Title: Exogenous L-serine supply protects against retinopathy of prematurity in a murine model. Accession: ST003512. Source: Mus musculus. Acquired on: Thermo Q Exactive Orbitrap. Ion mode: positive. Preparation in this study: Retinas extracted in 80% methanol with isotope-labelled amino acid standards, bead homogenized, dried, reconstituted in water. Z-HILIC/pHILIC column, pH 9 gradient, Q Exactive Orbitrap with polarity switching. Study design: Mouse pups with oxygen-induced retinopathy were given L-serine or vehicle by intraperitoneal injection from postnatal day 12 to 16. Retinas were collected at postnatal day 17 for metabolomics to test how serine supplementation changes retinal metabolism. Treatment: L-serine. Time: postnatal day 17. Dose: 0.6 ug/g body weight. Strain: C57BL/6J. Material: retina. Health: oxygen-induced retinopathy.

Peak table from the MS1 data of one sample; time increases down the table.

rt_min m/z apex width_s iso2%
15.04 254.9379 3.0e4 90 -
15.06 200.9971 2.4e4 94 -
15.08 103.9554 8.3e4 10 -
15.11 142.9478 4.9e4 79 -
15.13 276.9198 3.1e4 44 -
15.17 88.0510 2.5e4 253 -
15.22 106.0864 2.0e5 28 -
15.24 205.1176 1.2e5 10 -
15.24 297.0213 2.8e4 40 -
15.24 130.0861 2.7e4 65 -
15.24 282.0997 2.6e4 32 -
15.24 256.9479 2.4e4 21 -
15.27 256.2625 1.2e5 515 -
15.27 254.9744 2.1e4 57 -
15.29 198.9427 3.6e4 88 -
15.31 618.3224 2.3e4 31 -
15.34 290.1449 1.1e5 11 -
15.34 617.9463 3.9e4 35 -
15.34 523.9964 2.6e4 18 -
15.36 262.1388 1.2e5 11 -
15.43 706.0796 3.3e4 21 -
15.45 128.9534 5.4e4 43 -
15.45 247.1078 4.6e4 33 -
15.45 144.9272 2.2e4 44 -
15.47 229.0495 2.3e5 43 -
15.47 239.0005 1.5e5 44 -
15.47 160.1804 1.0e5 43 -
15.47 103.9554 8.9e4 21 -
15.47 281.0474 7.7e4 43 -
15.47 220.9246 5.0e4 69 -
15.47 617.8216 4.0e4 29 -
15.47 263.0817 3.9e4 33 -
15.47 349.0734 2.3e4 36 -
15.47 245.0234 2.3e4 37 -
15.47 144.9507 2.3e4 18 -
15.50 618.0714 4.6e4 31 -
15.50 263.0369 4.0e4 44 -
15.50 706.3670 2.5e4 35 -
15.52 328.0628 4.5e4 7 -
15.54 306.0809 5.7e4 9 -
15.54 118.1226 2.3e4 37 -
15.56 321.9689 4.6e4 11 -
15.59 90.0917 1.6e5 18 -
15.59 189.1227 1.2e5 32 -
15.59 223.0445 1.2e5 204 -
15.59 425.1387 8.9e4 9 -
15.59 166.0494 8.8e4 9 -
15.59 660.1718 7.2e4 9 -
15.59 422.0348 6.7e4 10 -
15.59 102.0552 4.4e4 26 -
15.59 618.1964 4.2e4 32 -
15.59 291.0706 3.9e4 26 -
15.59 706.2232 2.7e4 31 -
15.59 986.1934 2.3e4 6 -
15.59 308.0899 2.2e4 22 -
15.59 441.1340 2.1e4 9 -
15.62 130.0496 2.1e5 11 5
15.62 240.0494 1.2e5 9 -
15.62 176.0337 1.0e5 9 -
15.62 681.1008 8.4e4 9 -
15.62 138.0183 8.2e4 9 -
15.62 222.0389 6.5e4 9 -
15.62 188.0367 5.2e4 211 -
15.62 156.0286 4.5e4 9 -
15.62 152.0338 4.0e4 9 -
15.62 343.9446 3.8e4 7 -
15.62 268.0442 3.4e4 9 -
15.62 103.1232 3.0e4 282 -
15.62 184.1177 3.0e4 17 -
15.62 190.0603 2.8e4 287 -
15.62 184.0284 2.3e4 18 -
15.62 174.0391 2.2e4 9 -
15.64 103.9554 8.7e4 25 -
15.64 190.1066 8.4e4 288 -
15.64 400.0529 5.3e4 9 -
15.64 382.0135 3.3e4 14 -
15.64 118.0651 2.5e4 22 -
15.64 527.1232 2.3e4 14 -
15.64 993.3009 2.2e4 28 -
15.64 643.1438 2.1e4 6 -
15.66 366.0395 1.0e5 15 -
15.66 344.1726 4.8e4 11 -
15.66 687.1077 3.9e4 10 -
15.66 401.0490 2.5e4 13 -
15.66 198.1229 2.3e4 171 -
15.69 276.1544 1.2e5 11 -
15.69 828.5870 2.4e4 23 -
15.73 341.0022 2.1e4 12 -
15.78 621.6917 2.4e4 14 -
15.82 225.1259 6.5e4 204 -
15.82 160.0752 2.6e4 19 -
15.85 993.5014 2.7e4 21 -
15.87 709.9316 1.0e5 31 -
15.87 709.7885 8.0e4 32 -
15.87 827.9180 3.7e4 29 -
15.87 621.4416 3.3e4 25 -
15.87 710.5048 3.0e4 32 -
15.87 399.1435 2.7e4 41 -
15.87 621.5672 2.6e4 32 -
15.87 84.0812 2.4e4 45 -
15.87 993.7037 2.3e4 32 -
15.89 710.0748 8.7e4 35 -
15.89 144.1016 6.5e4 10 -
15.89 828.0857 5.0e4 31 -
15.89 710.3610 4.5e4 33 -
15.91 621.3165 4.2e4 14 -
15.94 621.1908 3.5e4 29 -
15.94 198.9428 2.9e4 51 -
15.96 710.2177 6.7e4 32 -
15.96 709.6455 3.3e4 32 -
16.07 160.1804 1.1e5 50 -
16.07 175.1185 3.6e4 53 -
16.14 138.0578 4.9e4 125 -
16.14 297.0213 3.6e4 48 -
16.21 254.9744 2.5e4 50 -
16.24 142.9478 4.6e4 51 -
16.24 349.0734 2.9e4 47 -
16.24 245.0234 2.5e4 50 -
16.24 307.0266 2.1e4 50 -
16.26 239.0006 1.9e5 51 -
16.26 281.0474 1.1e5 48 -
16.26 128.9534 7.7e4 48 -
16.26 254.9379 2.5e4 54 -
16.28 276.9199 2.8e4 50 -
16.31 103.9554 9.6e4 33 -
16.31 247.1079 7.5e4 46 -
16.31 263.0369 4.8e4 51 -
16.33 145.0141 2.2e4 22 -
16.35 263.0817 7.3e4 44 -
16.35 235.0600 2.7e4 48 -
16.40 70.0657 6.8e4 40 -
16.42 130.0973 1.2e5 30 -
16.42 112.0871 2.5e4 34 -
16.44 72.0813 2.0e5 55 -
16.44 138.1051 5.4e4 26 -
16.47 220.9247 5.1e4 48 -
16.47 144.9272 2.9e4 48 -
16.47 89.1077 2.8e4 51 -
16.47 145.0131 2.6e4 48 -
16.56 105.9536 4.2e4 91 -
16.58 284.8691 2.0e5 47 -
16.58 308.0900 2.9e4 34 -
16.61 367.1337 2.1e4 16 -
16.67 514.8571 9.5e4 12 -
16.67 335.9089 7.9e4 23 -
16.67 274.9583 7.6e4 18 -
16.67 519.8125 5.4e4 18 -
16.67 497.8304 5.0e4 13 -
16.67 524.7682 3.7e4 19 -
16.67 144.9506 2.6e4 37 -
16.70 278.8612 8.5e4 25 -
16.70 279.9138 3.7e4 25 -
16.70 319.8787 3.0e4 25 -
16.70 502.7861 2.7e4 15 -
16.70 340.0269 2.7e4 29 -
16.72 131.1177 8.8e4 20 -
16.72 340.8644 4.4e4 32 -
16.74 360.9050 2.7e4 25 -
16.76 103.9554 9.2e4 13 -
16.81 172.0963 2.9e4 225 -
16.83 197.9878 1.8e5 431 -
16.83 300.8431 6.2e4 41 -
16.83 105.9536 3.8e4 12 -
16.83 228.1447 2.7e4 15 -
16.85 306.8510 3.9e4 55 -
16.88 103.9554 8.8e4 10 -
17.02 103.9554 8.8e4 5 -
17.02 215.0154 3.5e4 54 -
17.11 336.9138 2.9e4 16 -
17.13 105.9536 4.2e4 57 -
17.15 144.9496 2.6e4 14 -
17.24 224.0941 1.8e5 455 -
17.34 116.0019 2.2e4 160 -
17.38 90.0917 1.4e5 50 -
17.38 102.1280 9.2e4 97 -
17.41 103.9554 1.1e5 46 -
17.41 188.1149 8.6e4 11 -
17.41 375.2227 5.2e4 11 -
17.48 144.9504 2.8e4 19 -
17.55 163.1324 6.0e4 270 -
17.55 164.0732 2.9e4 24 -
17.61 145.0134 2.8e4 73 -
17.66 139.0175 9.2e4 467 -
17.73 247.1078 3.9e4 67 -
17.84 164.1277 4.2e4 18 -
17.84 263.0816 4.1e4 64 -
17.89 103.9553 9.2e4 16 -
17.89 235.0600 3.3e4 269 -
17.91 138.0577 5.3e4 121 -
17.96 255.0965 4.7e4 22 -
17.96 105.9535 4.2e4 7 -
17.98 74.0718 1.1e5 19 -
17.98 123.0551 1.0e5 24 -
18.03 104.0878 6.8e4 4 -
18.03 145.0131 2.8e4 66 -
18.16 263.0368 6.2e4 273 -
18.16 349.0733 3.1e4 75 -
18.16 253.9450 2.1e4 9 -
18.18 104.0866 7.8e4 8 -
18.18 338.3405 4.5e4 256 -
18.18 144.9506 2.5e4 25 -
18.18 78.3576 2.2e4 19 -
18.20 104.4030 3.8e4 22 -
18.20 84.6820 3.1e4 21 -
18.20 198.9427 2.7e4 232 -
18.23 122.0711 4.9e4 48 -
18.23 220.9246 4.7e4 283 -
18.23 69.8929 2.9e4 18 -
18.23 221.8712 2.7e4 27 -
18.25 147.0102 6.7e4 62 -
18.25 277.0883 2.9e4 35 -
18.25 133.9971 2.7e4 13 -
18.25 157.2610 2.3e4 12 -
18.25 206.1199 2.2e4 24 -
18.25 364.2680 2.1e4 82 -
18.27 105.9536 7.5e4 50 -
18.27 78.3573 3.5e4 13 -
18.27 145.9787 2.8e4 40 -
18.27 462.1545 2.6e4 23 -
18.27 116.1069 2.6e4 40 -
18.27 115.5377 2.6e4 19 -
18.27 574.7958 2.2e4 8 -
18.27 100.6454 2.2e4 15 -
18.29 224.1303 8.1e4 18 -
18.29 473.1001 7.0e4 8 -
18.29 105.1296 5.7e4 23 -
18.29 88.4591 2.8e4 19 -
18.29 353.8393 2.8e4 19 -
18.29 157.2597 2.6e4 23 -
18.29 100.6465 2.5e4 26 -
18.29 279.5744 2.2e4 20 -
18.29 69.8932 2.2e4 23 -
18.31 182.0836 3.4e4 19 -
18.31 104.3996 2.2e4 22 -
18.33 451.1183 7.3e4 9 -
18.33 103.8155 2.4e4 17 -
18.33 462.1600 2.2e4 15 -
18.35 103.8122 4.5e4 22 -
18.37 265.1107 1.0e5 39 -
18.37 142.9477 4.2e4 280 -
18.37 84.6813 3.7e4 17 -
18.37 78.3581 3.1e4 26 -
18.37 88.4583 3.0e4 19 -
18.37 225.0972 2.2e4 27 -
18.40 69.8935 2.6e4 12 -
18.42 276.9197 2.7e4 44 -
18.44 297.0212 4.1e4 210 -
18.44 144.0472 2.5e4 39 -
18.46 104.1272 1.9e5 5 -
18.46 152.0912 4.7e4 63 -
18.48 84.6826 2.4e4 13 -
18.50 103.9553 9.6e4 28 -
18.50 88.4590 2.2e4 13 -
18.50 145.1079 2.2e4 19 -
18.52 138.0737 5.4e4 23 -
18.52 78.3588 2.4e4 14 -
18.54 117.1022 2.4e4 20 -
18.54 221.8731 2.2e4 9 -
18.59 123.0402 4.2e4 243 -
18.65 104.0710 6.5e4 19 -
18.68 103.9554 7.4e4 11 -
18.74 104.1269 2.2e5 11 -
18.74 144.9498 2.6e4 50 -
18.79 337.8978 8.6e4 12 -
18.79 221.1487 2.4e4 13 -
18.81 342.8533 2.9e4 12 -
18.88 104.1265 2.3e5 8 -
18.90 109.0761 9.6e4 41 -
18.92 104.1262 2.1e5 5 -
18.92 104.0887 5.6e4 5 -
18.94 97.9916 1.7e5 298 -
18.94 104.0710 7.6e4 13 -
18.97 104.0878 1.7e5 18 -
18.99 114.0662 2.3e5 152 -
18.99 126.1023 1.8e5 42 -
19.01 118.0862 6.3e4 55 -
19.13 104.1263 1.3e5 12 -
19.22 104.1259 8.1e4 8 -
19.29 104.0710 1.1e5 19 -
19.36 120.1018 7.9e4 50 -
19.38 103.9553 6.0e4 12 -
19.40 250.9869 3.8e4 225 -
19.43 104.0709 1.2e5 7 -
19.45 104.1258 3.9e4 8 -
19.47 104.0881 7.1e4 28 -
19.49 174.9719 4.1e4 203 -
19.54 104.1267 6.5e4 25 -
19.56 168.0683 1.9e5 201 -
19.56 138.0578 6.0e4 167 -
19.56 240.9972 2.3e4 141 -
19.68 714.8066 2.4e4 18 -
19.75 120.0475 7.8e4 283 -
19.75 199.0081 5.3e4 426 -
19.79 104.0708 1.3e5 131 -
19.79 281.0473 1.3e5 200 -
19.79 103.9553 6.8e4 21 -
19.82 104.1260 3.4e4 7 -
19.84 104.0877 3.5e4 8 -
19.84 86.0822 2.3e4 24 -
19.88 87.1002 1.0e5 55 -
19.98 104.1266 3.2e4 14 -
19.98 116.0818 3.0e4 24 -
19.98 86.1114 2.2e4 36 -
20.02 103.9553 8.0e4 14 -
20.02 105.9536 3.5e4 119 -
20.02 316.9776 2.6e4 120 -
20.12 240.0000 2.6e4 244 -
20.14 103.9553 8.0e4 15 -
20.14 145.0130 2.2e4 40 -
20.19 254.9743 3.7e4 240 -
20.28 144.9499 2.3e4 11 -
20.46 70.0657 2.3e5 26 -
20.48 155.0786 5.4e4 29 -
20.51 76.0762 4.4e4 35 -
20.53 97.0763 3.1e4 86 -
20.56 177.0604 2.1e4 24 -
20.60 103.9554 7.3e4 8 -
20.76 96.9576 2.9e4 202 -
20.79 163.1323 6.5e4 280 -
20.81 144.9503 2.2e4 10 -
20.83 103.9554 7.3e4 12 -
20.88 189.1339 1.0e5 26 -
20.95 112.0870 3.5e4 39 -
20.97 103.9554 7.8e4 10 -
21.02 162.9286 3.8e4 55 -
21.02 95.0607 2.5e4 43 -
21.04 242.9719 3.1e4 73 -
21.11 164.9295 3.6e4 58 -
21.13 301.1513 2.3e4 26 -
21.18 307.0265 2.9e4 59 -
21.20 230.0529 3.2e4 62 -
21.20 264.9537 2.3e4 57 -
21.27 103.9554 8.6e4 21 -
21.29 218.9356 3.3e4 65 -
21.29 300.8841 2.5e4 55 -
21.29 260.1708 2.3e4 17 -
21.32 234.9170 1.2e5 42 -
21.32 202.9208 4.8e4 54 -
21.32 230.0491 2.4e4 62 -
21.34 130.9663 8.1e4 448 -
21.36 186.9113 2.1e4 46 -
21.39 120.0111 2.1e5 499 -
21.39 168.9455 5.5e4 43 -
21.39 175.1184 5.4e4 279 -
21.39 340.8810 3.2e4 36 -
21.43 144.9507 2.4e4 17 -
21.48 175.1436 5.2e4 68 -
21.48 278.9022 3.4e4 101 -
21.48 268.8924 2.2e4 44 -
21.50 274.9093 6.3e4 39 -
21.50 145.0137 2.3e4 29 -
21.52 191.1384 9.8e4 17 -
21.52 240.9174 2.6e4 54 -
21.62 250.8909 6.3e4 14 -
21.62 290.8832 4.5e4 11 -
21.62 184.9194 4.3e4 10 -
21.64 103.9554 7.5e4 6 -
21.64 306.8572 4.4e4 7 -
21.64 146.9252 4.0e4 10 -
21.64 218.8948 2.7e4 14 -
21.64 372.8288 2.3e4 7 -
21.66 266.8648 8.2e4 8 -
21.66 388.8028 2.4e4 7 -
21.75 103.9554 7.7e4 9 -
21.75 138.9191 6.3e4 110 -
21.75 436.7245 4.1e4 11 -
21.75 316.7845 3.6e4 10 -
21.75 356.7768 2.8e4 13 -
21.75 398.7685 2.5e4 14 -
21.78 314.7862 1.1e5 10 -
21.78 354.7786 7.6e4 13 -
21.78 370.7528 3.5e4 9 -
21.80 232.8409 5.0e4 14 -
21.80 276.8305 2.9e4 16 -
21.83 298.8124 2.0e5 22 -
21.87 420.7504 3.7e4 22 -
21.90 300.8105 5.5e4 23 -
21.90 180.8708 3.0e4 19 -
21.90 460.7426 2.5e4 15 -
21.92 78.9687 2.3e4 7 -
21.95 216.8670 2.4e5 15 -
21.95 218.8651 5.6e4 12 -
21.95 382.7946 4.8e4 16 -
21.95 260.8566 3.8e4 30 -
21.97 284.8366 1.5e5 28 -
21.97 338.8048 1.3e5 16 -
21.97 160.8647 6.9e4 9 -
21.97 162.9048 5.0e4 30 -
21.97 340.8029 3.7e4 18 -
21.97 78.9437 2.4e4 11 -
21.97 616.7051 2.2e4 24 -
22.00 103.9555 9.7e4 15 -
22.00 428.8209 3.0e4 22 -
22.00 488.7585 2.2e4 29 -
22.03 160.9373 8.2e4 23 -
22.03 510.7404 5.0e4 29 -
22.03 78.9687 3.5e4 23 -
22.03 145.0130 2.7e4 37 -
22.03 218.8947 2.5e4 29 -
22.05 144.9583 1.9e5 9 -
